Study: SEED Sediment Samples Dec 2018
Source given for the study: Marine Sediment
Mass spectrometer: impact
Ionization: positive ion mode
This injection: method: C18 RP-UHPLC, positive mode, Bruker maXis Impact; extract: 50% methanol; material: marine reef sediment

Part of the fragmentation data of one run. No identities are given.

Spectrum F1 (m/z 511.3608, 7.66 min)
m/z | 511.361 | 255.233
int | 100 | 2

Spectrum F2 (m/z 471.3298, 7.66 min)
m/z | 471.330 | 469.341 | 468.337 | 335.252 | 243.122 | 200.955 | 140.071 | 90.974
int | 100 | 5 | 16 | 1 | 1 | 1 | 1 | 1

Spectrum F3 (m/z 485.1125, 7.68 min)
m/z | 485.113 | 483.333 | 216.920
int | 100 | 3 | 3

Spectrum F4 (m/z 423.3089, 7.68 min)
m/z | 423.308 | 133.062 | 131.050
int | 100 | 4 | 5

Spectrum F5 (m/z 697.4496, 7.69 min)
m/z | 697.448 | 695.922 | 695.427 | 694.933 | 694.428 | 283.266 | 226.952 | 177.112 | 158.962 | 128.954
int | 100 | 3 | 5 | 9 | 15 | 2 | 3 | 2 | 1 | 2

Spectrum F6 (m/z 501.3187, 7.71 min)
m/z | 501.319 | 499.317 | 283.260 | 226.951 | 158.964 | 128.954 | 90.976
int | 100 | 4 | 3 | 4 | 11 | 3 | 6

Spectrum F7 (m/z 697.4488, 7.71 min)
m/z | 697.449 | 695.930 | 695.430 | 694.933 | 694.429 | 655.387 | 307.260 | 283.262 | 281.246 | 226.951
int | 100 | 5 | 17 | 38 | 38 | 3 | 2 | 6 | 3 | 2

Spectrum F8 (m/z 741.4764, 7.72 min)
m/z | 741.476 | 739.959 | 739.776 | 739.459 | 738.957 | 738.454 | 713.446 | 283.261 | 281.249 | 200.953
int | 100 | 9 | 2 | 18 | 47 | 54 | 2 | 2 | 5 | 3

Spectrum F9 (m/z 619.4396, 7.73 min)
m/z | 619.439 | 558.014 | 540.005 | 477.990 | 475.994 | 455.988 | 415.973 | 413.977 | 393.970 | 331.955
int | 100 | 2 | 7 | 3 | 1 | 1 | 1 | 1 | 1 | 1

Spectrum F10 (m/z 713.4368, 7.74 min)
m/z | 713.438 | 711.461 | 523.361 | 437.241 | 307.265 | 283.264 | 281.247 | 200.954 | 144.078 | 133.087
int | 100 | 5 | 1 | 1 | 3 | 3 | 3 | 1 | 1 | 1

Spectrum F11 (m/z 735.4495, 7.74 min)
m/z | 735.450 | 732.456 | 670.411 | 669.912 | 669.408 | 283.261 | 226.950 | 216.924 | 200.951 | 158.965
int | 100 | 7 | 10 | 16 | 35 | 9 | 9 | 7 | 11 | 7

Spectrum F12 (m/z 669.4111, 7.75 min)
m/z | 669.411 | 667.434 | 626.376 | 626.043 | 307.263 | 283.263 | 281.247 | 200.951 | 133.086 | 89.061
int | 100 | 1 | 1 | 1 | 3 | 1 | 1 | 1 | 1 | 1

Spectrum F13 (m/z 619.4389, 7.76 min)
m/z | 619.440 | 597.359 | 597.025 | 596.691 | 558.016 | 540.007 | 477.989 | 475.997 | 455.986 | 415.973
int | 100 | 3 | 5 | 5 | 5 | 18 | 6 | 3 | 3 | 3

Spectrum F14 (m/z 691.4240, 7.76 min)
m/z | 691.423 | 625.879 | 625.383 | 308.269 | 307.264 | 305.243 | 283.264 | 226.948 | 216.921 | 200.955
int | 100 | 2 | 1 | 1 | 2 | 1 | 2 | 2 | 1 | 2

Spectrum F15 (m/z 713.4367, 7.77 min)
m/z | 713.434 | 711.437 | 648.907 | 648.404 | 647.900 | 647.398 | 307.266 | 283.262 | 200.953 | 128.954
int | 68 | 15 | 15 | 27 | 95 | 100 | 10 | 8 | 12 | 8

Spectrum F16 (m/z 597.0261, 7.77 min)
m/z | 597.026 | 595.344 | 581.322 | 560.348 | 552.986 | 309.278 | 307.265 | 226.952 | 200.953 | 158.964
int | 100 | 5 | 4 | 5 | 5 | 7 | 5 | 6 | 13 | 4

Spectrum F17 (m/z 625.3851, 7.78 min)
m/z | 625.385 | 623.032 | 622.029 | 558.019 | 541.005 | 540.007 | 477.991 | 475.993 | 393.970 | 307.264
int | 100 | 9 | 32 | 1 | 1 | 4 | 3 | 1 | 2 | 2

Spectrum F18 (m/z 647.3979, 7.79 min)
m/z | 647.398 | 645.398 | 308.269 | 307.262 | 177.112
int | 100 | 1 | 1 | 2 | 1

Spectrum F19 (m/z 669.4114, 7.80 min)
m/z | 669.411 | 667.426 | 625.395 | 604.885 | 604.378 | 603.872 | 603.371 | 581.351 | 307.265 | 200.953
int | 61 | 7 | 4 | 6 | 21 | 67 | 100 | 3 | 5 | 12

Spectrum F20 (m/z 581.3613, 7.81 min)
m/z | 581.360 | 308.267 | 307.264 | 133.085
int | 100 | 1 | 3 | 1

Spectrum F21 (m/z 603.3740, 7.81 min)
m/z | 603.374 | 308.270 | 307.264
int | 100 | 1 | 2

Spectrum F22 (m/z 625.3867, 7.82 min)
m/z | 625.386 | 623.034 | 622.031 | 559.852 | 559.348 | 558.021 | 540.008 | 477.990 | 476.000 | 393.971
int | 35 | 24 | 100 | 5 | 8 | 3 | 11 | 5 | 3 | 3

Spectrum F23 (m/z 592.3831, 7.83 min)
m/z | 560.857 | 560.351 | 559.850 | 559.347 | 307.263
int | 4 | 19 | 56 | 100 | 3

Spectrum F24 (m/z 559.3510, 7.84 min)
m/z | 559.351 | 308.272 | 307.266 | 89.061
int | 100 | 1 | 2 | 1

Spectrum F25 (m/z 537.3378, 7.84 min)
m/z | 537.337 | 308.269 | 307.266 | 133.086 | 95.087
int | 100 | 1 | 3 | 1 | 1

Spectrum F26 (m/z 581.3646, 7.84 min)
m/z | 581.364 | 579.372 | 516.318 | 515.826 | 515.323 | 441.242 | 417.212 | 308.274 | 307.267 | 144.081
int | 100 | 1 | 1 | 3 | 6 | 1 | 1 | 1 | 1 | 1

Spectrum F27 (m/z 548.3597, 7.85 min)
m/z | 545.409 | 516.830 | 516.326 | 515.826 | 515.325 | 308.268 | 307.266 | 144.078 | 95.085 | 81.071
int | 5 | 7 | 21 | 45 | 100 | 6 | 23 | 3 | 3 | 5

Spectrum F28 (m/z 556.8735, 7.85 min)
m/z | 515.318 | 493.307 | 437.245 | 393.212 | 307.266 | 226.954 | 163.150 | 133.087 | 93.071 | 81.070
int | 13 | 16 | 18 | 13 | 100 | 18 | 14 | 29 | 15 | 15

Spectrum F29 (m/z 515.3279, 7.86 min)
m/z | 515.328 | 308.271 | 307.270 | 95.087 | 81.072
int | 100 | 1 | 2 | 1 | 1

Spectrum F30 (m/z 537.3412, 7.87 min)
m/z | 537.341 | 308.273 | 307.270 | 200.956 | 109.104 | 95.087
int | 100 | 1 | 1 | 1 | 1 | 1

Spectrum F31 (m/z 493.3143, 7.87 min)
m/z | 493.314 | 308.273 | 307.268 | 95.088 | 89.062 | 81.071
int | 100 | 1 | 3 | 1 | 1 | 1

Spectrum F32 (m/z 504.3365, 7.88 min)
m/z | 502.391 | 501.385 | 471.801 | 471.301 | 308.270 | 307.269 | 133.088 | 121.102 | 95.087 | 89.062
int | 26 | 72 | 45 | 74 | 29 | 100 | 21 | 22 | 56 | 31

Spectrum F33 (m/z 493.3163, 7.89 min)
m/z | 493.315 | 307.269 | 95.088 | 89.061
int | 100 | 2 | 1 | 1

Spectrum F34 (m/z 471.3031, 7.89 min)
m/z | 471.302 | 468.297 | 308.269 | 307.273 | 200.956 | 171.068 | 133.089 | 121.103 | 105.072 | 81.072
int | 100 | 1 | 2 | 2 | 2 | 1 | 2 | 1 | 1 | 2

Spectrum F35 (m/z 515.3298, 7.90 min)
m/z | 515.329 | 513.348 | 449.802 | 449.290 | 307.270 | 283.275 | 256.268 | 81.074
int | 100 | 2 | 1 | 1 | 2 | 2 | 1 | 1

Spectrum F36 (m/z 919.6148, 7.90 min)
m/z | 919.615
int | 100

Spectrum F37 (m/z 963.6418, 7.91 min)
m/z | 963.643 | 961.630 | 832.565 | 831.563 | 308.272 | 307.266 | 226.957 | 200.960 | 133.087
int | 100 | 1 | 1 | 1 | 1 | 1 | 1 | 1 | 1

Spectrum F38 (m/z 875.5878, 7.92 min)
m/z | 875.588
int | 100

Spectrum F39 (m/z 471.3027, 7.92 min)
m/z | 471.301 | 468.299 | 227.119 | 200.956 | 80.949
int | 100 | 5 | 3 | 4 | 3

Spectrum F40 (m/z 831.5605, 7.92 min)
m/z | 831.561
int | 100

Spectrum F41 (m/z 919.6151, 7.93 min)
m/z | 919.616 | 917.611 | 788.545 | 787.537 | 307.268 | 226.955
int | 100 | 1 | 1 | 2 | 1 | 1

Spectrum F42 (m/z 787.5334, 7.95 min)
m/z | 787.534
int | 100

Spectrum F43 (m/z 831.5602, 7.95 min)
m/z | 831.561
int | 100

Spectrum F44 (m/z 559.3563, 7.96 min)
m/z | 559.356 | 493.815 | 493.323 | 307.271 | 226.955 | 158.962 | 90.981
int | 100 | 2 | 5 | 2 | 2 | 2 | 2

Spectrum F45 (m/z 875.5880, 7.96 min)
m/z | 875.587 | 873.568 | 871.869 | 745.509 | 744.510 | 743.510 | 336.932 | 226.958 | 218.923 | 200.954
int | 100 | 1 | 1 | 1 | 4 | 8 | 1 | 1 | 1 | 1

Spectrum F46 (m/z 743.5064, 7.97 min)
m/z | 743.506
int | 100

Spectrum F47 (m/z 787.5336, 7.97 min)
m/z | 787.533
int | 100

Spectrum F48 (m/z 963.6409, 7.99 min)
m/z | 963.641 | 308.272 | 307.271
int | 100 | 1 | 1

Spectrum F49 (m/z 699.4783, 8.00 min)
m/z | 699.478
int | 100

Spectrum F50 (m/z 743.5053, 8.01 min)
m/z | 743.505 | 741.476 | 226.955 | 200.956
int | 100 | 1 | 1 | 1

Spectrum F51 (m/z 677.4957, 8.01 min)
m/z | 675.485 | 613.897 | 613.401 | 612.430 | 611.429 | 308.272 | 307.269 | 226.956 | 216.924 | 200.955
int | 8 | 8 | 9 | 11 | 10 | 16 | 100 | 8 | 7 | 24

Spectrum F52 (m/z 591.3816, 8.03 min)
m/z | 591.381 | 589.438 | 309.273 | 308.273 | 307.269 | 289.257 | 284.275 | 283.267 | 109.104 | 95.087
int | 100 | 1 | 1 | 2 | 19 | 1 | 1 | 5 | 1 | 1

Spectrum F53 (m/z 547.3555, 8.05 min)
m/z | 547.355 | 307.269 | 284.271 | 283.269
int | 100 | 2 | 2 | 6

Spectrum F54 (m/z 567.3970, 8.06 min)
m/z | 567.396 | 287.152 | 283.271 | 226.954
int | 100 | 1 | 2 | 1

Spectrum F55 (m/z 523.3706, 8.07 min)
m/z | 523.370 | 284.274 | 283.269 | 133.088
int | 100 | 2 | 9 | 1

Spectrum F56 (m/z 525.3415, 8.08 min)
m/z | 525.341 | 523.370 | 284.272 | 283.268
int | 100 | 49 | 2 | 7

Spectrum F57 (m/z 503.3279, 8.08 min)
m/z | 503.327 | 307.270 | 284.270 | 283.268 | 89.061
int | 100 | 1 | 2 | 9 | 1

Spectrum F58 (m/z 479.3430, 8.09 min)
m/z | 479.342 | 284.271 | 283.268 | 177.115 | 133.088 | 89.060
int | 100 | 3 | 22 | 1 | 1 | 1

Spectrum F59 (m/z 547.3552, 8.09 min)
m/z | 547.355 | 545.412 | 545.348 | 507.285 | 481.816 | 481.314 | 283.267 | 216.927
int | 100 | 6 | 4 | 3 | 9 | 5 | 8 | 5

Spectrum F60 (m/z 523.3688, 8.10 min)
m/z | 523.368 | 285.274 | 284.274 | 283.269
int | 100 | 3 | 4 | 20

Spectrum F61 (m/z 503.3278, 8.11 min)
m/z | 503.327 | 501.376 | 284.270 | 283.269
int | 100 | 1 | 2 | 7

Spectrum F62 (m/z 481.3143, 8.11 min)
m/z | 481.314 | 479.343 | 284.272 | 283.268 | 89.062
int | 100 | 5 | 2 | 9 | 1

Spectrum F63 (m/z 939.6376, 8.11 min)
m/z | 939.638 | 284.272 | 283.269
int | 100 | 1 | 1

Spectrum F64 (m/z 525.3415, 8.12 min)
m/z | 525.337 | 523.368 | 522.619 | 459.801 | 459.302 | 312.821 | 128.956
int | 29 | 100 | 7 | 8 | 15 | 5 | 6

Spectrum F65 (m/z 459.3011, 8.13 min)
m/z | 459.300 | 457.352 | 284.274 | 283.268 | 200.205 | 90.979
int | 100 | 2 | 5 | 9 | 2 | 1

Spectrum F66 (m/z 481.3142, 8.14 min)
m/z | 481.313 | 479.343 | 283.267 | 216.929 | 158.969
int | 100 | 43 | 5 | 2 | 2

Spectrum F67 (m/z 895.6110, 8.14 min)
m/z | 895.611 | 283.269
int | 100 | 1

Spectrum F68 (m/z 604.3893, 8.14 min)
m/z | 604.388 | 310.284 | 309.284 | 307.268 | 200.955
int | 100 | 1 | 4 | 1 | 1

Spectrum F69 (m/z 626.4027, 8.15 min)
m/z | 626.400 | 624.045 | 623.041 | 622.047 | 561.366 | 560.867 | 560.363 | 559.028 | 311.302 | 226.957
int | 97 | 27 | 100 | 5 | 6 | 18 | 20 | 5 | 6 | 7

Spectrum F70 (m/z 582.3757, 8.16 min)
m/z | 582.375 | 310.287 | 309.285
int | 100 | 1 | 4

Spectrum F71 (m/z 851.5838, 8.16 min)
m/z | 851.583
int | 100

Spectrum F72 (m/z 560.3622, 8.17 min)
m/z | 560.362 | 310.287 | 309.283
int | 100 | 1 | 4

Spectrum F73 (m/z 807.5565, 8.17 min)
m/z | 807.557
int | 100

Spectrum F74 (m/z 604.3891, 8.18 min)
m/z | 604.387 | 583.367 | 583.038 | 539.352 | 538.851 | 538.347 | 311.302 | 309.279 | 200.955 | 128.956
int | 64 | 5 | 11 | 6 | 57 | 100 | 9 | 6 | 20 | 5

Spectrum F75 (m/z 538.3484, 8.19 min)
m/z | 538.348 | 310.289 | 309.284
int | 100 | 1 | 5

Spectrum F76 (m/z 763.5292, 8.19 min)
m/z | 763.529
int | 100

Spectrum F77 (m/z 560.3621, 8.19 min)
m/z | 560.361 | 494.823 | 494.323 | 393.217 | 349.189 | 311.301 | 310.289 | 309.284 | 226.956 | 158.964
int | 100 | 1 | 1 | 1 | 1 | 1 | 2 | 4 | 1 | 1

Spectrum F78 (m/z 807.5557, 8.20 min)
m/z | 807.556 | 805.030 | 804.528 | 774.989 | 774.491 | 764.157 | 307.267 | 226.955 | 216.926 | 200.956
int | 100 | 1 | 1 | 1 | 1 | 1 | 1 | 1 | 1 | 1

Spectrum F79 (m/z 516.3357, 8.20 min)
m/z | 516.335 | 310.287 | 309.284
int | 100 | 1 | 5

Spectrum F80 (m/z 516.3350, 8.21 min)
m/z | 516.334 | 310.287 | 309.284
int | 100 | 1 | 5

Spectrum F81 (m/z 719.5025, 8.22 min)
m/z | 719.502
int | 100

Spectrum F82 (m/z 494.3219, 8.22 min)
m/z | 494.320 | 310.287 | 309.282
int | 100 | 1 | 4

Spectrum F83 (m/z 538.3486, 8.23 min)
m/z | 538.348 | 472.807 | 472.310 | 309.285 | 283.273 | 206.895 | 200.956 | 140.070 | 128.957 | 90.977
int | 100 | 3 | 8 | 6 | 3 | 3 | 17 | 3 | 2 | 2

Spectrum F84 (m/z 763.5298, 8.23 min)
m/z | 763.529 | 761.496 | 760.998 | 760.510 | 730.472 | 311.294 | 307.267 | 226.955 | 218.924 | 133.087
int | 100 | 4 | 3 | 4 | 4 | 2 | 4 | 10 | 2 | 3

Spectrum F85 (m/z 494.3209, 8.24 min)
m/z | 494.321 | 310.287 | 309.283
int | 100 | 1 | 2

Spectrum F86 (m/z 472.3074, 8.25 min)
m/z | 472.307 | 435.240 | 310.287 | 309.282 | 200.955 | 195.103 | 121.103
int | 100 | 1 | 2 | 8 | 6 | 1 | 1

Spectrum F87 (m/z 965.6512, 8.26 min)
m/z | 965.650 | 963.618 | 877.588 | 833.584 | 352.913 | 310.290 | 309.282 | 307.266 | 226.956 | 200.954
int | 100 | 1 | 2 | 1 | 1 | 1 | 1 | 1 | 2 | 1

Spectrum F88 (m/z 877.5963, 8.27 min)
m/z | 877.597
int | 100

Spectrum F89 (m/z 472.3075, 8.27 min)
m/z | 472.307 | 200.955 | 128.957 | 64.979
int | 100 | 23 | 13 | 13

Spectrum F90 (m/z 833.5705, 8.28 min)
m/z | 833.570
int | 100

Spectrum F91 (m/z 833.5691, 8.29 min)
m/z | 833.569
int | 100

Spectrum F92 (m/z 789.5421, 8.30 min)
m/z | 789.542
int | 100

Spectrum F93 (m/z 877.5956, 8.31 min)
m/z | 877.595 | 876.049 | 875.561 | 874.569 | 789.533 | 746.513 | 745.516 | 437.190 | 226.954 | 200.955
int | 100 | 2 | 4 | 1 | 2 | 2 | 6 | 1 | 2 | 1

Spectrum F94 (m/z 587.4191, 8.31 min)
m/z | 587.419 | 584.393 | 401.306
int | 100 | 3 | 10

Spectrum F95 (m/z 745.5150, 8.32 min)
m/z | 745.515
int | 100

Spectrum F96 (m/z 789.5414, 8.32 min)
m/z | 789.541 | 788.003 | 787.503
int | 100 | 1 | 1

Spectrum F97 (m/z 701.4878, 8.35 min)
m/z | 701.488
int | 100

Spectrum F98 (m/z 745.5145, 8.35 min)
m/z | 745.514 | 743.971 | 743.470 | 307.268 | 200.955
int | 100 | 1 | 1 | 1 | 1

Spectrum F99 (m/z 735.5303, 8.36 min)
m/z | 735.533 | 733.487 | 732.961 | 732.508 | 732.443 | 699.938 | 309.283 | 307.267 | 200.957 | 89.061
int | 100 | 20 | 26 | 8 | 25 | 8 | 28 | 40 | 22 | 10

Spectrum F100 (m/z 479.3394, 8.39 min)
m/z | 479.338 | 216.924
int | 100 | 3

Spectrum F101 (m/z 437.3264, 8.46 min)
m/z | 437.327 | 435.312
int | 100 | 24

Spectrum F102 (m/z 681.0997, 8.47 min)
m/z | 681.097 | 678.412 | 677.928 | 637.069 | 349.184 | 307.266 | 226.952 | 216.924 | 200.953 | 95.084
int | 100 | 4 | 5 | 5 | 4 | 16 | 6 | 7 | 6 | 4

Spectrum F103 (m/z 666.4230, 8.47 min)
m/z | 666.423 | 664.431 | 663.438 | 326.902 | 310.932 | 307.270 | 226.957 | 200.955 | 158.966 | 140.069
int | 100 | 8 | 15 | 4 | 5 | 14 | 6 | 24 | 7 | 4

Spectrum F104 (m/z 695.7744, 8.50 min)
m/z | 695.776 | 693.943 | 693.452 | 692.945 | 651.409 | 537.331 | 307.265 | 226.954 | 216.924 | 200.956
int | 100 | 14 | 24 | 8 | 7 | 8 | 11 | 21 | 7 | 8

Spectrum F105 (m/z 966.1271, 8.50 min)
m/z | 966.122 | 963.621 | 556.881 | 420.895 | 308.269 | 307.265 | 226.952 | 200.956 | 177.115 | 133.087
int | 100 | 5 | 2 | 1 | 2 | 9 | 7 | 2 | 2 | 2

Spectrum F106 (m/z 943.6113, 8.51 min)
m/z | 943.609 | 941.577 | 940.590 | 308.267 | 307.265 | 226.954 | 216.926 | 177.113 | 158.965 | 133.089
int | 100 | 1 | 2 | 3 | 8 | 4 | 1 | 2 | 2 | 1

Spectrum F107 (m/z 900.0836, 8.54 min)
m/z | 900.084 | 896.546 | 881.886 | 420.899 | 308.270 | 307.264 | 263.239 | 245.226 | 226.952 | 200.955
int | 100 | 1 | 1 | 1 | 1 | 4 | 1 | 1 | 2 | 1

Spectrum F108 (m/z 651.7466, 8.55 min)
m/z | 651.743 | 649.917 | 649.415
int | 5 | 64 | 100

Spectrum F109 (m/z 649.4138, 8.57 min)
m/z | 649.414 | 647.468 | 646.461 | 646.402 | 615.419 | 493.799 | 312.303 | 311.294 | 200.951 | 158.964
int | 100 | 2 | 4 | 1 | 2 | 2 | 1 | 2 | 2 | 2

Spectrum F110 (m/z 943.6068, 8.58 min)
m/z | 943.606 | 940.921 | 940.590 | 878.583 | 878.061 | 877.567 | 336.926 | 307.262 | 226.952 | 216.927
int | 100 | 3 | 3 | 3 | 10 | 11 | 5 | 10 | 12 | 3

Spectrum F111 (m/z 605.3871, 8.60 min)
m/z | 605.387 | 602.384 | 336.919 | 312.302 | 311.297 | 200.952 | 158.965
int | 100 | 1 | 1 | 1 | 5 | 3 | 1

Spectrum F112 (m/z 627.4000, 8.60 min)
m/z | 627.399 | 625.039 | 624.033 | 226.950 | 216.923 | 200.953 | 158.965 | 90.977
int | 100 | 3 | 12 | 5 | 4 | 3 | 5 | 4

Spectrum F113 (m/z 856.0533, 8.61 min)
m/z | 856.052 | 854.531 | 853.542 | 853.190 | 852.875 | 378.914 | 310.926 | 307.262 | 226.952 | 200.954
int | 100 | 4 | 4 | 4 | 4 | 7 | 6 | 17 | 9 | 6

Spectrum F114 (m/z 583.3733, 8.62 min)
m/z | 583.373 | 312.297 | 311.294 | 184.889
int | 100 | 1 | 3 | 1

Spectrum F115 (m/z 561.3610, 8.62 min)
m/z | 561.360 | 312.298 | 311.297 | 226.950 | 158.965
int | 100 | 2 | 5 | 1 | 1

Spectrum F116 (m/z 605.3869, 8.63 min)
m/z | 605.386 | 602.381 | 336.927 | 311.296 | 307.270 | 216.920 | 200.952 | 158.963
int | 100 | 6 | 5 | 5 | 4 | 5 | 57 | 5

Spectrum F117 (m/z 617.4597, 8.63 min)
m/z | 617.460 | 614.381 | 584.375 | 583.875 | 583.373 | 558.016 | 540.006 | 477.986 | 476.000 | 393.971
int | 100 | 14 | 15 | 46 | 46 | 14 | 47 | 13 | 13 | 17

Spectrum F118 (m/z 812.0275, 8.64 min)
m/z | 812.027 | 809.499 | 808.840 | 808.497 | 472.899 | 404.924 | 336.924 | 307.262 | 226.952 | 200.952
int | 100 | 3 | 5 | 7 | 4 | 3 | 5 | 10 | 8 | 10
